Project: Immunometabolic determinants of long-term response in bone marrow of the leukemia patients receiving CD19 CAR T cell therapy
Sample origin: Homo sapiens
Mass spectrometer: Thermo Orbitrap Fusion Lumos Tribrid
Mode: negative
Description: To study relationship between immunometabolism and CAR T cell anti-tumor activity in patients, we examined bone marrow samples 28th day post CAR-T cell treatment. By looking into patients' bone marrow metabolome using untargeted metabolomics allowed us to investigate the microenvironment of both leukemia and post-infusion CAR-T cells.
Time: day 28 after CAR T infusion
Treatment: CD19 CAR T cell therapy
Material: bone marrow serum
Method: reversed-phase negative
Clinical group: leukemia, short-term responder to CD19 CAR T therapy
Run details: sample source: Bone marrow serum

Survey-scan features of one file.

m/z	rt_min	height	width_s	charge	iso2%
848.7739	6.50	3.7e5	2	2	-
825.7935	6.50	3.3e5	2	2	-
836.7843	6.50	3.1e5	2	2	-
844.2656	6.50	2.9e5	2	2	-
856.7808	6.50	1.9e5	2	2	-
320.0161	6.51	2.0e5	3	1	-
114.9516	6.52	5.0e5	53	-	-
399.1663	6.52	4.8e5	3	1	-
146.9612	6.52	2.0e5	96	-	-
782.2910	6.53	6.9e5	2	2	-
486.0826	6.53	3.4e5	2	-	-
802.2646	6.53	2.7e5	2	2	-
466.0540	6.53	2.7e5	2	-	-
241.1195	6.53	2.2e5	3	-	-
797.7564	6.53	2.1e5	3	2	-
835.3483	6.54	4.4e5	3	1	-
218.9969	6.54	3.5e5	3	-	-
637.1054	6.54	2.6e5	2	-	-
536.0099	6.55	7.9e5	2	1	-
572.9995	6.55	5.7e5	3	1	-
252.0448	6.55	4.8e5	3	-	-
486.0358	6.55	4.3e5	3	-	-
528.0022	6.55	4.0e5	2	-	-
564.0518	6.55	3.2e5	3	-	-
558.0350	6.55	2.8e5	2	-	-
603.9979	6.55	1.8e5	2	-	-
121.0295	6.56	3.1e5	30	1	-
258.9917	6.56	2.2e5	3	-	-
294.0556	6.56	2.1e5	3	-	-
649.2847	6.57	9.8e5	2	1	-
1402.0008	6.57	1.9e5	2	-	-
215.0924	6.59	4.8e5	14	1	-
1089.4135	6.60	8.2e5	2	1	-
259.0135	6.60	5.4e5	4	-	-
187.0143	6.60	3.7e5	4	-	-
273.9781	6.60	2.3e5	5	-	-
555.1942	6.60	2.1e5	2	-	-
282.9938	6.61	1.1e6	4	1	7
281.1006	6.61	1.1e6	3	1	-
319.9837	6.61	6.8e5	4	1	-
